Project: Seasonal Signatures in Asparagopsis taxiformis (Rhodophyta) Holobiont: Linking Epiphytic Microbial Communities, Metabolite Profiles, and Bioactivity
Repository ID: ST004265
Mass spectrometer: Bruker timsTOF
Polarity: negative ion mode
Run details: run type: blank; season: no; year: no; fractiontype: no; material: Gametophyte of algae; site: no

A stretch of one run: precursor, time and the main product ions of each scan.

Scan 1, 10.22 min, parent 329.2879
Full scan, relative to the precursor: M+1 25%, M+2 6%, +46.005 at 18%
#m/z  norm. int.
236.107  0.04
311.277  0.06
312.278  0.02
313.258  0.11
314.261  0.02
329.288  1.00

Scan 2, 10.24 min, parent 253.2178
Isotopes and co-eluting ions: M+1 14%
#m/z  norm. int.
253.218  1.00

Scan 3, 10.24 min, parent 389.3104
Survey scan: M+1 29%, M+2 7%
#m/z  norm. int.
329.286  1.00

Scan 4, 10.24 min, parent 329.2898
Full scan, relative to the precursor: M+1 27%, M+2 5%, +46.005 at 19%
#m/z  norm. int.
269.250  0.02
295.245  0.02
300.747  0.02
311.277  0.10
313.258  0.13
329.289  1.00

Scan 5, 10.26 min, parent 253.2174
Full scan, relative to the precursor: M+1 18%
#m/z  norm. int.
253.216  1.00

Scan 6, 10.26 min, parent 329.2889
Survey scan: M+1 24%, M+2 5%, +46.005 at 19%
#m/z  norm. int.
311.278  0.07
312.281  0.03
313.258  0.05
314.263  0.02
329.288  1.00

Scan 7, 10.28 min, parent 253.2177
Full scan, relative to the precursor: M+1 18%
#m/z  norm. int.
235.204  0.14
253.218  1.00

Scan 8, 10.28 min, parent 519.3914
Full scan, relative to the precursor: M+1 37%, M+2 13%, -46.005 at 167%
#m/z  norm. int.
465.254  0.68
473.381  1.00

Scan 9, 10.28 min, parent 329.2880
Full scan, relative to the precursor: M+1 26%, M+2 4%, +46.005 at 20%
#m/z  norm. int.
311.279  0.07
312.277  0.04
313.257  0.12
314.259  0.02
329.289  1.00

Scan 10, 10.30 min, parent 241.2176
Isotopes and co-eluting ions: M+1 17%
#m/z  norm. int.
241.219  1.00

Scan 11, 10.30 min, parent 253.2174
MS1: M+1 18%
#m/z  norm. int.
233.107  0.12
253.218  1.00

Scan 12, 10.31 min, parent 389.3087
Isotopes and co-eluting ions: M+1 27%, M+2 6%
#m/z  norm. int.
329.288  1.00

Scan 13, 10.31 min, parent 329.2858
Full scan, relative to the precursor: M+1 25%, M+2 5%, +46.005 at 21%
#m/z  norm. int.
220.143  0.02
222.159  0.02
311.278  0.11
312.283  0.04
313.256  0.09
314.259  0.04
329.288  1.00

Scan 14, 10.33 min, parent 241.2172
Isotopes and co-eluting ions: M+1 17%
#m/z  norm. int.
112.987  0.28
241.217  1.00

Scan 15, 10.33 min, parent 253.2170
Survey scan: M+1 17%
#m/z  norm. int.
253.218  1.00

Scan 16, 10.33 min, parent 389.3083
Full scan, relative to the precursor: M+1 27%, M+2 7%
#m/z  norm. int.
329.288  1.00

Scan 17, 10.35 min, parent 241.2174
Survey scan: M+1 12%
#m/z  norm. int.
222.069  0.20
241.217  1.00

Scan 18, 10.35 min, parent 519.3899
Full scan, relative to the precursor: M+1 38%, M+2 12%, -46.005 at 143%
#m/z  norm. int.
473.386  1.00
503.098  0.54

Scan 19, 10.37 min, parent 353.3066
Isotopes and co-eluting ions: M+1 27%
#m/z  norm. int.
353.308  1.00

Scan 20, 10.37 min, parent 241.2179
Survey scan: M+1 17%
#m/z  norm. int.
197.152  0.24
241.218  1.00

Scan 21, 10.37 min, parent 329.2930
#m/z  norm. int.
283.263  0.02
311.277  0.08
313.259  0.05
314.259  0.02
319.106  0.01
329.288  1.00

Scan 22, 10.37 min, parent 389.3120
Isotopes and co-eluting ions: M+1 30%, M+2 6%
#m/z  norm. int.
329.291  1.00

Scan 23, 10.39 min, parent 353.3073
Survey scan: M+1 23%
#m/z  norm. int.
353.305  1.00

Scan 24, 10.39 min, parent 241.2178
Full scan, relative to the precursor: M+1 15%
#m/z  norm. int.
240.122  0.17
241.216  1.00

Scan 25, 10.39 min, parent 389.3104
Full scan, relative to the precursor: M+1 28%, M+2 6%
#m/z  norm. int.
329.289  1.00

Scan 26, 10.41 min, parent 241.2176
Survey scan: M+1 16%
#m/z  norm. int.
241.218  1.00

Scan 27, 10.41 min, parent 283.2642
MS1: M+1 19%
#m/z  norm. int.
283.264  1.00

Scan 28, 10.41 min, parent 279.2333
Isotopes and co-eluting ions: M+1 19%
#m/z  norm. int.
279.237  1.00

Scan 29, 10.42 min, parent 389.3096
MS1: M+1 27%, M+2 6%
#m/z  norm. int.
215.108  0.43
221.149  0.48
329.281  0.44
329.291  1.00
330.287  0.67

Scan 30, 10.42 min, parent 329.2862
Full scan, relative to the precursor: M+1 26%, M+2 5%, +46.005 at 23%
#m/z  norm. int.
221.169  0.02
283.265  0.03
284.267  0.04
311.279  0.11
312.278  0.05
313.258  0.09
314.260  0.02
329.289  1.00
